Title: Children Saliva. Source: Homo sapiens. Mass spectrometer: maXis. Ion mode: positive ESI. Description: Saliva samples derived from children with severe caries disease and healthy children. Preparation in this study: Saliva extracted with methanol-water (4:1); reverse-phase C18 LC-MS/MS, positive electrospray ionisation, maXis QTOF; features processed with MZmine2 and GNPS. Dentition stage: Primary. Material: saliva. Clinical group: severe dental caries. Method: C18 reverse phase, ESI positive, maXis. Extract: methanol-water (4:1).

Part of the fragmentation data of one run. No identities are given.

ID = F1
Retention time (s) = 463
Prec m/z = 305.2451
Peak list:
97.102 <855>
120.994 <947>
175.955 <999>
180.859 <750>
188.119 <999>
243.187 <223>
250.114 <776>
261.087 <881>
//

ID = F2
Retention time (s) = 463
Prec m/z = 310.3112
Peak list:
82.943 <245>
85.093 <257>
85.104 <319>
111.118 <346>
125.141 <245>
127.148 <342>
127.163 <338>
129.087 <323>
139.142 <311>
165.168 <319>
191.180 <295>
223.205 <288>
227.204 <315>
231.870 <229>
235.239 <699>
245.071 <206>
266.289 <284>
269.224 <268>
271.258 <999>
272.882 <245>
287.113 <225>
310.316 <602>
//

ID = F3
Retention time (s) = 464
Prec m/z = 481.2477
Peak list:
80.948 <92>
107.087 <181>
162.913 <134>
200.090 <77>
255.155 <102>
282.941 <153>
304.990 <138>
311.290 <73>
329.241 <124>
342.050 <197>
365.183 <81>
368.198 <151>
382.204 <122>
403.309 <144>
425.184 <177>
433.270 <216>
439.320 <88>
444.235 <104>
461.292 <151>
463.424 <98>
479.360 <126>
481.247 <999>
//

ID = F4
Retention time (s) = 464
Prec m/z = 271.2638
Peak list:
83.050 <95>
85.103 <89>
97.080 <56>
103.070 <70>
121.099 <77>
125.100 <83>
135.121 <66>
139.111 <72>
154.044 <28>
185.070 <110>
187.141 <72>
193.160 <64>
201.884 <29>
215.195 <69>
215.219 <28>
231.114 <64>
233.206 <67>
253.058 <53>
271.266 <999>
//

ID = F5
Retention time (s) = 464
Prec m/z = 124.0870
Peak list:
123.087 <81>
124.036 <24>
124.088 <999>
124.117 <87>
//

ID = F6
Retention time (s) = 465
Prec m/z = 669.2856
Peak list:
117.038 <73>
125.081 <83>
225.057 <57>
268.044 <57>
273.146 <104>
283.276 <89>
286.055 <490>
286.107 <60>
288.073 <105>
308.813 <54>
332.213 <62>
339.222 <54>
384.302 <64>
385.239 <59>
443.256 <57>
454.241 <999>
455.245 <202>
456.245 <76>
475.137 <74>
548.296 <90>
572.004 <63>
650.453 <56>
//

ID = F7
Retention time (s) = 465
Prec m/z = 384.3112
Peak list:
109.099 <208>
119.087 <200>
127.113 <463>
133.062 <178>
152.105 <285>
175.114 <208>
177.064 <213>
205.199 <170>
249.188 <493>
249.255 <164>
250.185 <200>
257.914 <203>
296.213 <246>
319.197 <224>
329.171 <422>
342.249 <252>
343.198 <175>
344.098 <186>
344.156 <178>
365.350 <290>
382.258 <224>
382.298 <999>
//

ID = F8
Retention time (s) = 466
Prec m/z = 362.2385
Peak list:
120.993 <26>
185.057 <341>
186.062 <42>
203.071 <53>
226.084 <43>
243.097 <126>
244.101 <23>
268.272 <46>
273.147 <999>
274.148 <247>
341.299 <21>
342.314 <91>
362.239 <98>
//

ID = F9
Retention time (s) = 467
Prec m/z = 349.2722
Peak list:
95.082 <92>
121.103 <113>
123.113 <61>
164.077 <52>
178.025 <122>
180.063 <93>
246.190 <158>
264.110 <95>
300.909 <118>
303.304 <71>
310.302 <264>
313.286 <147>
330.283 <52>
330.331 <89>
331.342 <95>
331.383 <143>
331.841 <35>
347.155 <55>
347.250 <130>
347.288 <95>
347.339 <226>
349.270 <999>
//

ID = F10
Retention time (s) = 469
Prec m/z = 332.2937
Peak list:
103.094 <824>
151.102 <879>
163.150 <352>
201.086 <657>
203.184 <999>
221.226 <703>
261.063 <546>
308.919 <685>
310.907 <342>
313.282 <916>
314.909 <546>
315.263 <555>
315.301 <601>
315.914 <657>
//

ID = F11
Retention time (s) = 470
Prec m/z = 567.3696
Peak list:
101.036 <76>
184.063 <122>
185.082 <76>
212.195 <72>
221.078 <76>
267.161 <110>
275.165 <70>
277.179 <451>
278.180 <211>
279.190 <717>
325.138 <80>
327.157 <601>
327.223 <83>
329.175 <290>
329.239 <105>
335.168 <73>
365.237 <76>
371.220 <76>
489.069 <88>
512.310 <71>
565.378 <124>
567.368 <999>
//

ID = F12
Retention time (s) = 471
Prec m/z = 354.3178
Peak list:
97.103 <138>
99.059 <132>
105.049 <172>
117.073 <300>
127.099 <168>
133.087 <166>
152.153 <149>
158.159 <144>
165.097 <138>
249.179 <461>
251.273 <201>
266.235 <168>
270.076 <132>
283.239 <132>
286.037 <168>
295.285 <140>
311.175 <172>
313.291 <427>
314.296 <132>
331.297 <999>
332.302 <155>
354.318 <729>
//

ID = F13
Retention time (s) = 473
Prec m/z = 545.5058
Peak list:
97.102 <37>
123.116 <69>
124.120 <45>
165.160 <35>
183.174 <157>
255.194 <65>
265.068 <20>
287.167 <44>
303.228 <20>
322.217 <20>
345.216 <28>
406.364 <35>
453.267 <20>
472.416 <152>
473.424 <54>
474.426 <39>
475.435 <28>
529.391 <176>
530.399 <27>
543.151 <36>
543.376 <20>
545.505 <999>
//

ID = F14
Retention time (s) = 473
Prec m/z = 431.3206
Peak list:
83.092 <296>
102.987 <345>
111.116 <272>
114.085 <213>
120.995 <999>
157.032 <200>
171.018 <189>
245.117 <218>
245.187 <189>
247.132 <205>
257.076 <231>
263.137 <252>
263.234 <267>
289.180 <498>
290.203 <342>
307.205 <478>
308.189 <226>
309.123 <176>
322.139 <174>
367.320 <195>
395.290 <174>
412.380 <234>
//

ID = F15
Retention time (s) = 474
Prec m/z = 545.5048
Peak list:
95.085 <43>
105.001 <45>
123.118 <66>
177.088 <75>
183.176 <153>
207.100 <166>
255.197 <86>
273.191 <35>
283.159 <63>
287.167 <48>
329.194 <73>
359.207 <48>
406.369 <52>
408.380 <37>
437.325 <105>
472.412 <180>
473.421 <50>
474.427 <59>
513.373 <46>
514.386 <51>
529.395 <226>
545.502 <999>
//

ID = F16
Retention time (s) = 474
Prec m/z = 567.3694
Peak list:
97.099 <55>
137.132 <50>
183.170 <50>
223.092 <50>
264.258 <51>
275.161 <132>
277.178 <913>
278.182 <135>
279.190 <333>
280.199 <96>
283.271 <55>
300.313 <50>
313.182 <95>
326.144 <95>
327.160 <708>
328.160 <150>
329.177 <133>
427.328 <69>
565.204 <52>
565.355 <55>
565.401 <51>
567.369 <999>
//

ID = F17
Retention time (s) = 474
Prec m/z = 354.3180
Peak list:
97.040 <206>
99.060 <175>
101.042 <159>
109.044 <163>
129.072 <152>
140.089 <186>
152.021 <146>
153.101 <194>
157.161 <144>
160.127 <138>
162.103 <161>
173.139 <213>
201.129 <152>
209.132 <142>
221.218 <136>
249.182 <626>
310.351 <196>
313.286 <709>
331.301 <999>
332.314 <173>
352.196 <146>
354.321 <991>
//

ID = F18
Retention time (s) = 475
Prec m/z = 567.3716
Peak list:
111.119 <24>
142.094 <17>
206.191 <22>
277.175 <305>
278.180 <36>
279.189 <76>
292.188 <20>
327.158 <190>
328.160 <23>
329.177 <30>
330.181 <33>
417.383 <19>
490.197 <17>
501.313 <17>
507.429 <18>
509.283 <18>
525.314 <25>
526.318 <25>
552.462 <55>
565.335 <20>
565.350 <29>
567.369 <999>
//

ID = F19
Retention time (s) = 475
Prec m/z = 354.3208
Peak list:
77.006 <132>
97.048 <101>
101.045 <97>
111.117 <112>
117.085 <78>
121.070 <124>
142.167 <81>
147.087 <102>
154.165 <93>
159.079 <111>
161.094 <154>
226.187 <91>
234.825 <93>
249.185 <441>
298.279 <77>
311.318 <81>
314.317 <111>
331.303 <999>
332.307 <75>
333.309 <97>
352.158 <82>
354.316 <849>
//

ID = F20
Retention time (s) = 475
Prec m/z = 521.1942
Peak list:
97.103 <64>
128.106 <49>
135.117 <54>
195.076 <55>
208.026 <61>
236.146 <55>
245.155 <49>
258.127 <56>
278.108 <86>
279.083 <53>
305.999 <52>
306.987 <54>
333.177 <58>
334.994 <51>
335.950 <50>
387.251 <56>
418.402 <62>
461.340 <74>
519.308 <244>
519.369 <133>
519.508 <60>
521.194 <999>
//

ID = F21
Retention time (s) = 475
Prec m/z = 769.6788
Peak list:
164.988 <48>
179.003 <195>
179.997 <99>
181.974 <40>
194.994 <98>
195.996 <48>
197.006 <64>
198.998 <61>
210.991 <60>
229.001 <94>
230.005 <44>
249.082 <56>
281.125 <37>
341.094 <39>
363.279 <48>
417.268 <51>
433.279 <36>
449.282 <43>
451.267 <51>
500.205 <36>
598.802 <37>
769.672 <999>
//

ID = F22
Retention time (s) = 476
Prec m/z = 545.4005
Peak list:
123.120 <157>
165.164 <161>
177.087 <999>
207.097 <720>
253.142 <261>
255.198 <208>
283.152 <901>
284.153 <208>
287.167 <250>
329.197 <407>
360.215 <143>
377.218 <108>
406.368 <142>
437.323 <358>
438.324 <116>
472.413 <293>
473.411 <138>
474.435 <231>
475.428 <205>
513.379 <378>
514.385 <124>
529.396 <133>
//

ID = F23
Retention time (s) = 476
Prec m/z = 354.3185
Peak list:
95.020 <46>
99.062 <148>
111.115 <58>
113.077 <192>
129.080 <51>
175.150 <51>
177.102 <57>
177.166 <60>
219.216 <42>
235.232 <60>
249.173 <95>
269.228 <53>
275.249 <44>
311.276 <48>
313.291 <283>
314.248 <45>
314.300 <68>
316.759 <50>
331.305 <704>
332.307 <264>
352.325 <72>
354.317 <999>
//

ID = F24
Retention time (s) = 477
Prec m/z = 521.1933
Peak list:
184.079 <155>
278.093 <264>
279.106 <166>
281.072 <208>
303.203 <128>
318.246 <132>
323.250 <102>
330.174 <108>
361.277 <155>
363.317 <183>
407.215 <117>
437.228 <134>
441.257 <113>
445.392 <115>
446.399 <130>
461.111 <183>
503.426 <115>
519.313 <495>
519.373 <667>
519.410 <236>
519.486 <387>
521.188 <999>
//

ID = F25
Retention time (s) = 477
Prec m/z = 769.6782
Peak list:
164.982 <97>
165.992 <47>
178.960 <41>
179.001 <387>
180.000 <58>
180.981 <65>
181.000 <61>
194.957 <38>
194.994 <132>
197.016 <64>
210.995 <76>
213.007 <89>
214.002 <47>
214.984 <50>
229.000 <44>
230.000 <88>
230.997 <39>
245.056 <45>
267.095 <58>
435.269 <94>
490.308 <39>
769.672 <999>
//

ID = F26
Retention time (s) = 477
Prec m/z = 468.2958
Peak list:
125.096 <196>
172.117 <115>
191.022 <154>
218.153 <161>
241.043 <119>
265.253 <196>
280.045 <137>
285.243 <148>
304.795 <112>
314.120 <161>
329.179 <278>
336.992 <128>
367.181 <176>
376.093 <143>
417.381 <168>
426.315 <150>
451.336 <150>
465.317 <168>
466.299 <260>
466.377 <249>
466.535 <150>
468.296 <999>
//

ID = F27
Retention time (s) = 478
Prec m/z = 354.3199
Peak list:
84.086 <69>
99.062 <171>
101.059 <119>
109.102 <83>
111.063 <69>
117.073 <85>
129.071 <82>
148.083 <69>
249.183 <171>
298.342 <78>
313.292 <524>
314.292 <91>
316.845 <75>
329.296 <65>
331.302 <970>
332.306 <377>
336.338 <68>
337.309 <74>
339.286 <79>
352.151 <101>
352.350 <69>
354.320 <999>
//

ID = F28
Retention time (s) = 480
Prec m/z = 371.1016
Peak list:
104.070 <150>
107.088 <99>
114.091 <147>
115.072 <134>
179.148 <119>
221.200 <165>
251.027 <103>
266.999 <367>
268.003 <220>
268.977 <102>
285.009 <684>
286.010 <206>
286.996 <130>
331.249 <118>
354.321 <152>
355.071 <999>
355.337 <183>
356.072 <878>
357.071 <118>
368.421 <192>
369.442 <166>
371.102 <302>
//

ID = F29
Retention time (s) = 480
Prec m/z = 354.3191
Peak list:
93.067 <76>
99.049 <84>
101.040 <92>
117.072 <84>
129.081 <81>
141.112 <101>
147.082 <84>
161.094 <114>
177.136 <81>
183.139 <125>
199.172 <76>
219.208 <84>
265.173 <67>
283.275 <69>
285.275 <82>
313.294 <111>
331.199 <69>
331.303 <999>
332.304 <214>
349.310 <88>
352.288 <192>
354.317 <528>
//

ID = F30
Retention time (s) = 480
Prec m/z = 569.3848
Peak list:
163.116 <70>
248.026 <58>
268.232 <57>
277.176 <999>
277.227 <71>
278.173 <132>
278.209 <69>
279.195 <324>
299.912 <56>
313.182 <84>
327.158 <643>
328.160 <93>
329.176 <389>
330.188 <63>
411.097 <50>
433.335 <53>
465.179 <68>
498.428 <103>
498.447 <83>
549.425 <62>
567.371 <936>
569.380 <968>
//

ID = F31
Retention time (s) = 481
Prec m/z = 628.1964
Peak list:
208.039 <62>
223.064 <309>
225.043 <127>
267.000 <92>
281.050 <128>
285.009 <159>
286.012 <66>
297.081 <96>
299.062 <184>
341.018 <81>
342.019 <49>
355.070 <477>
356.072 <234>
357.072 <100>
359.032 <57>
371.099 <999>
372.101 <239>
373.098 <155>
429.082 <68>
445.121 <279>
446.125 <72>
447.114 <52>
//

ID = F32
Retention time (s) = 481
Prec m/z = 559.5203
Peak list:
102.984 <55>
123.118 <79>
124.118 <57>
163.073 <30>
207.065 <28>
289.183 <29>
291.078 <63>
347.139 <89>
379.209 <48>
403.199 <195>
420.382 <119>
421.327 <35>
421.386 <45>
422.335 <32>
422.405 <54>
459.271 <101>
486.432 <443>
487.437 <205>
488.446 <108>
497.375 <39>
515.330 <202>
559.520 <999>
//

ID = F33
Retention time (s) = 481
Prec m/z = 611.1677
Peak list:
96.044 <145>
147.067 <109>
207.032 <208>
223.062 <256>
224.059 <203>
225.063 <135>
235.062 <113>
266.997 <537>
281.049 <238>
285.013 <205>
297.093 <168>
299.062 <240>
342.017 <136>
355.071 <936>
356.065 <201>
357.066 <253>
371.102 <999>
372.099 <821>
373.099 <210>
429.106 <159>
445.119 <221>
447.124 <173>
//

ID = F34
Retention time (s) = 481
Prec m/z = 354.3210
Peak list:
83.019 <102>
85.104 <94>
89.080 <134>
95.088 <112>
117.077 <104>
124.120 <84>
127.098 <92>
142.069 <92>
143.085 <83>
161.096 <175>
175.064 <88>
233.220 <85>
249.180 <372>
278.146 <114>
310.307 <119>
313.292 <401>
314.302 <107>
331.302 <999>
332.301 <95>
333.297 <90>
334.319 <79>
354.320 <837>
//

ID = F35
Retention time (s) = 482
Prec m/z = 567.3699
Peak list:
85.098 <214>
98.104 <171>
120.993 <660>
122.991 <222>
162.911 <232>
195.021 <165>
207.128 <200>
211.021 <165>
213.032 <175>
252.985 <149>
277.090 <165>
277.179 <530>
278.181 <155>
327.165 <165>
363.201 <188>
365.197 <196>
380.213 <218>
499.371 <228>
546.372 <351>
558.808 <198>
565.117 <159>
567.376 <999>
//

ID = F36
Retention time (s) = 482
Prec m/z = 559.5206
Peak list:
123.115 <119>
291.078 <124>
292.086 <35>
347.143 <129>
379.218 <29>
386.206 <30>
403.201 <183>
404.206 <45>
420.383 <118>
421.383 <30>
422.404 <30>
459.267 <248>
460.268 <60>
461.271 <30>
469.434 <25>
486.429 <283>
487.429 <110>
488.439 <72>
515.330 <297>
516.325 <88>
517.317 <28>
559.518 <999>
//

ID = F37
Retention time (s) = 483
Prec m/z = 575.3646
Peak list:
197.038 <35>
291.078 <98>
347.140 <140>
348.145 <58>
403.204 <279>
404.205 <44>
459.265 <180>
460.269 <70>
461.280 <23>
500.443 <36>
515.280 <30>
515.328 <623>
515.407 <30>
516.331 <159>
517.337 <51>
530.431 <22>
537.309 <999>
538.311 <82>
573.531 <89>
//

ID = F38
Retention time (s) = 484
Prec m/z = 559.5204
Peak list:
120.992 <19>
123.114 <42>
165.162 <30>
177.089 <15>
197.035 <26>
291.077 <44>
347.137 <23>
379.213 <25>
403.200 <62>
404.213 <17>
420.380 <75>
458.430 <18>
459.265 <37>
486.433 <180>
487.434 <64>
488.444 <69>
515.326 <98>
516.321 <25>
543.324 <14>
557.361 <40>
557.442 <27>
559.518 <999>
//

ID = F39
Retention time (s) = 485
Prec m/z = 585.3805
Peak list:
125.055 <32>
186.030 <35>
222.032 <32>
262.173 <36>
278.174 <31>
299.173 <31>
312.182 <37>
312.998 <32>
313.175 <87>
315.254 <38>
401.193 <47>
429.347 <42>
455.246 <74>
456.249 <46>
473.190 <36>
480.350 <32>
540.158 <36>
545.287 <29>
545.338 <30>
546.346 <34>
583.360 <910>
585.379 <999>
//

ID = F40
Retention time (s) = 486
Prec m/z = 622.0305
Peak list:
204.946 <19>
213.164 <16>
227.924 <29>
244.077 <17>
245.933 <17>
254.926 <17>
267.941 <24>
269.935 <17>
288.937 <16>
349.207 <17>
349.974 <23>
351.970 <19>
391.981 <16>
476.015 <16>
540.012 <46>
541.015 <28>
558.011 <27>
575.381 <21>
578.390 <17>
619.432 <16>
619.542 <280>
622.030 <999>
//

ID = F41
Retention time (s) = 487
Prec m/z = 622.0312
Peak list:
199.069 <44>
228.123 <31>
228.889 <31>
241.937 <32>
284.100 <33>
290.939 <32>
309.953 <45>
384.238 <34>
404.249 <36>
421.187 <36>
458.034 <45>
475.987 <50>
496.366 <34>
540.026 <37>
598.732 <38>
619.377 <51>
619.407 <59>
619.445 <99>
619.559 <43>
620.412 <29>
620.450 <47>
622.032 <999>
//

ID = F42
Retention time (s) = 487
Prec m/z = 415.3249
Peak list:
105.015 <107>
120.998 <271>
125.133 <127>
137.054 <90>
211.113 <95>
211.152 <143>
229.121 <170>
230.123 <119>
289.176 <93>
291.192 <134>
301.209 <93>
313.215 <85>
329.134 <74>
329.179 <93>
329.244 <77>
330.248 <84>
353.273 <89>
353.338 <84>
399.315 <70>
399.357 <66>
413.275 <277>
415.321 <999>
//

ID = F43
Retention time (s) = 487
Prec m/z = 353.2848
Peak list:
83.085 <275>
85.099 <198>
87.023 <162>
95.088 <147>
99.058 <167>
109.110 <167>
111.060 <178>
113.079 <171>
129.081 <214>
131.084 <174>
139.145 <158>
167.145 <469>
167.188 <169>
181.047 <158>
208.130 <165>
217.189 <185>
280.116 <174>
312.335 <149>
331.299 <999>
332.300 <338>
351.343 <167>
353.283 <253>
//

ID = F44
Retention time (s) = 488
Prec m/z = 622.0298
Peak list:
89.062 <27>
153.003 <27>
170.994 <43>
227.138 <28>
248.247 <34>
269.939 <28>
274.925 <48>
290.918 <39>
331.952 <36>
351.982 <34>
379.211 <35>
401.316 <29>
413.979 <30>
441.352 <27>
540.009 <53>
559.365 <28>
577.403 <27>
619.408 <27>
619.455 <140>
620.414 <30>
620.466 <55>
622.029 <999>
//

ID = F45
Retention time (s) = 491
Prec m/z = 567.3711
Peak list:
155.049 <154>
211.027 <136>
247.204 <123>
277.175 <605>
278.184 <125>
279.191 <568>
279.222 <130>
280.196 <125>
293.205 <194>
313.179 <330>
315.175 <135>
327.159 <314>
329.172 <541>
401.183 <255>
437.313 <125>
517.180 <136>
528.017 <130>
548.477 <171>
565.402 <141>
565.489 <125>
565.573 <150>
567.368 <999>
//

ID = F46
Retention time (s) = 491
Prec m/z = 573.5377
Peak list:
95.085 <49>
101.074 <74>
185.120 <92>
190.984 <52>
279.191 <106>
280.197 <59>
281.203 <58>
355.225 <58>
355.282 <53>
374.267 <59>
402.366 <50>
432.397 <103>
436.416 <50>
500.441 <230>
501.448 <77>
514.486 <52>
519.440 <81>
529.341 <56>
529.385 <93>
571.422 <67>
571.528 <157>
573.536 <999>
//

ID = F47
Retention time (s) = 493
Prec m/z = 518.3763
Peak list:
124.090 <21>
127.085 <21>
223.072 <20>
249.067 <300>
250.070 <37>
299.059 <22>
305.128 <439>
306.133 <57>
336.226 <21>
361.090 <20>
361.193 <959>
362.197 <215>
362.255 <25>
417.254 <571>
418.258 <133>
419.259 <36>
473.316 <999>
473.413 <22>
474.323 <332>
475.321 <32>
518.379 <337>
//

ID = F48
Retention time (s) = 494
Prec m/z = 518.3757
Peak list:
223.059 <33>
249.065 <159>
250.065 <54>
303.158 <37>
305.129 <291>
306.137 <71>
361.190 <762>
362.195 <182>
363.196 <37>
417.257 <467>
418.253 <134>
419.273 <30>
427.147 <42>
443.179 <82>
444.180 <35>
473.317 <999>
474.322 <274>
475.326 <61>
477.312 <38>
491.250 <30>
499.238 <39>
518.374 <322>
//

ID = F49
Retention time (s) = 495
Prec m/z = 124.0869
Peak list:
123.072 <25>
123.093 <124>
123.117 <30>
123.972 <20>
124.087 <999>
124.124 <42>
//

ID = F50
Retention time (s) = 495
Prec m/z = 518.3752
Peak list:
99.044 <34>
153.002 <32>
210.984 <32>
249.068 <53>
277.152 <60>
305.133 <68>
305.174 <31>
361.192 <158>
362.197 <55>
370.930 <38>
400.983 <45>
417.255 <170>
418.250 <37>
443.184 <85>
473.311 <239>
474.320 <45>
475.378 <38>
479.269 <33>
483.392 <50>
499.240 <40>
515.334 <999>
516.340 <708>
//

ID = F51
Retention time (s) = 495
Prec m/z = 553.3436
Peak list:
117.957 <191>
123.085 <200>
141.051 <145>
164.085 <178>
195.134 <205>
254.291 <156>
257.978 <154>
267.006 <171>
308.208 <129>
346.212 <216>
366.279 <129>
461.340 <214>
473.329 <198>
474.297 <145>
483.334 <129>
528.984 <214>
533.450 <140>
550.646 <200>
551.320 <247>
551.406 <187>
551.635 <267>
553.341 <999>
//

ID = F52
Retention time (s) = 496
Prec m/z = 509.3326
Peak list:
147.119 <539>
195.139 <910>
197.065 <708>
221.862 <441>
223.068 <427>
251.090 <375>
261.144 <422>
307.198 <370>
323.127 <999>
323.989 <516>
401.983 <910>
402.976 <413>
403.968 <628>
404.979 <577>
418.979 <431>
422.000 <539>
475.356 <511>
490.063 <455>
491.060 <966>
495.372 <455>
507.312 <473>
507.359 <793>
//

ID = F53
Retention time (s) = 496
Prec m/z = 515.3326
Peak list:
120.993 <12>
139.078 <16>
165.087 <27>
195.144 <21>
215.182 <18>
256.061 <14>
277.141 <22>
278.145 <22>
305.126 <17>
329.139 <16>
355.278 <14>
361.190 <23>
417.246 <13>
445.270 <14>
459.317 <18>
473.323 <19>
495.392 <13>
495.898 <14>
497.324 <14>
499.242 <25>
513.395 <15>
515.334 <999>
//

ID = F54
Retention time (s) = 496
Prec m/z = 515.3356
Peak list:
143.033 <14>
179.174 <13>
195.102 <17>
196.098 <14>
211.112 <13>
235.050 <30>
291.110 <87>
317.204 <17>
347.144 <43>
347.177 <112>
348.184 <20>
403.241 <36>
425.225 <15>
456.412 <17>
459.301 <150>
460.306 <21>
469.332 <42>
473.288 <23>
481.378 <17>
496.369 <22>
513.354 <78>
515.336 <999>
//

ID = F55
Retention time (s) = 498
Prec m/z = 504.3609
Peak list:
97.104 <63>
99.118 <72>
139.111 <66>
177.030 <50>
195.137 <102>
235.052 <174>
259.048 <55>
265.086 <67>
273.276 <78>
291.115 <192>
292.122 <57>
347.171 <252>
348.175 <125>
400.993 <52>
403.236 <123>
419.021 <55>
445.335 <73>
459.307 <143>
460.010 <58>
460.306 <75>
502.413 <67>
504.366 <999>
//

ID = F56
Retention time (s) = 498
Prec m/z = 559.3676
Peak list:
99.116 <49>
100.114 <59>
101.071 <999>
101.115 <48>
102.075 <70>
123.120 <87>
184.180 <57>
190.127 <56>
195.093 <51>
330.198 <48>
343.206 <62>
347.135 <82>
387.170 <49>
417.213 <47>
420.394 <49>
467.152 <53>
473.376 <47>
482.296 <57>
486.424 <105>
488.460 <84>
497.304 <83>
559.363 <128>
//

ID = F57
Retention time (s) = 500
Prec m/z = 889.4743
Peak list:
113.077 <26>
117.103 <25>
195.136 <46>
219.151 <32>
255.156 <42>
265.258 <29>
413.290 <28>
416.152 <32>
424.356 <60>
431.179 <999>
431.261 <28>
432.182 <223>
433.187 <113>
445.324 <50>
464.346 <40>
465.338 <44>
465.368 <59>
467.287 <45>
467.365 <32>
469.374 <31>
470.304 <108>
593.431 <39>
//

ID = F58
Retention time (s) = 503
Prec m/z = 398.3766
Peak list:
100.075 <125>
109.100 <110>
115.964 <129>
164.155 <97>
185.154 <106>
219.206 <95>
222.230 <99>
275.262 <84>
281.295 <102>
287.127 <99>
292.311 <83>
302.253 <117>
303.303 <78>
303.318 <82>
338.340 <999>
338.416 <103>
339.348 <286>
344.338 <98>
381.305 <117>
381.716 <102>
396.199 <95>
396.361 <113>
//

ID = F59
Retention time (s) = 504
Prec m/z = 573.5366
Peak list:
87.055 <48>
97.098 <56>
109.096 <50>
123.115 <177>
157.081 <60>
208.131 <47>
251.050 <65>
257.142 <54>
434.406 <56>
474.454 <47>
487.332 <65>
500.446 <182>
501.454 <81>
502.430 <100>
502.467 <120>
514.361 <56>
544.449 <55>
558.538 <51>
571.255 <61>
571.403 <306>
571.536 <51>
573.538 <999>
//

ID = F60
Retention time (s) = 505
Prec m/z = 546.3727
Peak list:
153.124 <62>
174.994 <42>
203.180 <41>
239.197 <46>
241.209 <63>
263.081 <199>
307.190 <115>
319.146 <366>
320.150 <60>
345.160 <44>
375.210 <486>
376.211 <132>
431.272 <349>
432.275 <97>
487.271 <50>
487.333 <999>
487.393 <48>
488.341 <371>
489.245 <47>
489.301 <68>
509.320 <106>
531.314 <44>
//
